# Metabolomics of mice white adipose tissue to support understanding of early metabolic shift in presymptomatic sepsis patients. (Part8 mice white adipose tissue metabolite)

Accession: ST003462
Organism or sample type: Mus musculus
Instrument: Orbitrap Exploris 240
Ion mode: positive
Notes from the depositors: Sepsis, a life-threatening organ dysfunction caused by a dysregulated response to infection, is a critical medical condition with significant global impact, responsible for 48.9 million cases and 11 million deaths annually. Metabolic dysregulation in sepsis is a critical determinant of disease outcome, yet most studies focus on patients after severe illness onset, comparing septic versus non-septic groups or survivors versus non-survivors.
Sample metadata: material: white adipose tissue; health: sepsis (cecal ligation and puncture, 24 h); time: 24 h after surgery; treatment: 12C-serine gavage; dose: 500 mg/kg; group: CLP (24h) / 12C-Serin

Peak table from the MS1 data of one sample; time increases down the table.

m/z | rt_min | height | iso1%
408.368 | 12.95 | 1.6e5 | -
152.969 | 12.95 | 8.6e4 | -
243.195 | 12.95 | 7.4e4 | -
230.890 | 12.95 | 7.0e4 | -
716.437 | 12.95 | 6.4e4 | -
653.406 | 12.95 | 6.3e4 | -
431.777 | 12.95 | 6.3e4 | -
330.009 | 12.95 | 5.8e4 | -
452.395 | 12.96 | 3.0e5 | -
573.358 | 12.96 | 7.6e4 | -
230.183 | 12.96 | 7.3e4 | -
380.337 | 12.96 | 6.5e4 | -
551.345 | 12.96 | 5.9e4 | -
199.126 | 12.97 | 8.7e4 | -
601.375 | 12.97 | 7.6e4 | -
172.170 | 12.97 | 7.5e4 | -
391.342 | 12.97 | 7.2e4 | -
244.227 | 12.97 | 6.4e4 | -
265.253 | 12.97 | 6.1e4 | -
197.154 | 12.98 | 8.4e4 | -
684.203 | 12.98 | 7.9e4 | -
369.384 | 12.98 | 6.5e4 | -
96.044 | 12.99 | 5.2e4 | -
379.263 | 13.01 | 2.1e5 | -
85.101 | 13.01 | 9.6e4 | -
206.988 | 13.01 | 7.3e4 | -
513.416 | 13.01 | 6.0e4 | -
555.354 | 13.01 | 5.6e4 | -
362.327 | 13.02 | 5.7e5 | 22
374.307 | 13.02 | 4.0e5 | 27
628.500 | 13.02 | 1.9e5 | -
257.247 | 13.02 | 1.5e5 | -
174.962 | 13.02 | 9.5e4 | -
154.123 | 13.02 | 8.3e4 | -
97.101 | 13.02 | 7.9e4 | -
489.314 | 13.02 | 7.4e4 | -
106.086 | 13.02 | 6.4e4 | -
239.237 | 13.03 | 5.6e5 | 15
388.323 | 13.03 | 2.2e5 | -
393.278 | 13.03 | 1.9e5 | 34
357.280 | 13.03 | 1.3e5 | -
139.075 | 13.03 | 8.6e4 | -
543.842 | 13.03 | 8.5e4 | -
467.301 | 13.03 | 8.2e4 | -
210.110 | 13.03 | 7.9e4 | -
596.510 | 13.03 | 6.9e4 | -
732.552 | 13.03 | 6.7e4 | -
373.311 | 13.04 | 9.2e4 | -
397.272 | 13.04 | 8.6e4 | -
431.209 | 13.04 | 8.4e4 | -
216.085 | 13.04 | 7.2e4 | -
326.147 | 13.04 | 7.1e4 | -
215.164 | 13.04 | 5.9e4 | -
270.279 | 13.05 | 1.5e5 | -
73.969 | 13.05 | 5.4e4 | -
584.473 | 13.07 | 2.3e5 | 29
439.379 | 13.07 | 7.1e4 | -
288.290 | 13.07 | 5.9e4 | -
88.039 | 13.08 | 7.5e4 | -
313.310 | 13.08 | 6.8e4 | -
253.143 | 13.08 | 6.4e4 | -
181.987 | 13.08 | 5.3e4 | -
343.296 | 13.09 | 7.8e4 | -
601.374 | 13.09 | 7.0e4 | -
152.969 | 13.09 | 6.8e4 | -
587.868 | 13.10 | 8.3e4 | -
541.450 | 13.10 | 7.6e4 | -
579.361 | 13.10 | 7.6e4 | -
84.044 | 13.10 | 7.4e4 | -
207.174 | 13.10 | 6.9e4 | -
127.075 | 13.10 | 6.2e4 | -
429.369 | 13.11 | 8.1e4 | -
716.552 | 13.13 | 8.2e4 | -
631.392 | 13.13 | 7.4e4 | -
177.112 | 13.13 | 6.7e4 | -
192.008 | 13.13 | 6.2e4 | -
491.309 | 13.14 | 8.0e4 | -
267.158 | 13.14 | 5.7e4 | -
521.773 | 13.14 | 5.7e4 | -
97.101 | 13.14 | 5.6e4 | -
93.070 | 13.15 | 7.3e4 | -
153.127 | 13.15 | 7.0e4 | -
244.227 | 13.15 | 6.3e4 | -
477.301 | 13.16 | 8.5e4 | -
313.310 | 13.16 | 6.1e4 | -
229.143 | 13.16 | 6.0e4 | -
155.047 | 13.16 | 5.8e4 | -
496.421 | 13.17 | 2.7e5 | 30
672.526 | 13.17 | 1.4e5 | -
517.778 | 13.17 | 6.9e4 | -
278.246 | 13.17 | 5.5e4 | -
521.828 | 13.18 | 9.0e4 | -
135.117 | 13.18 | 6.9e4 | -
350.327 | 13.18 | 6.3e4 | -
609.881 | 13.18 | 5.7e4 | -
237.221 | 13.18 | 5.4e4 | -
337.932 | 13.19 | 7.1e4 | -
67.054 | 13.19 | 7.1e4 | -
199.126 | 13.20 | 7.8e4 | -
230.183 | 13.20 | 7.6e4 | -
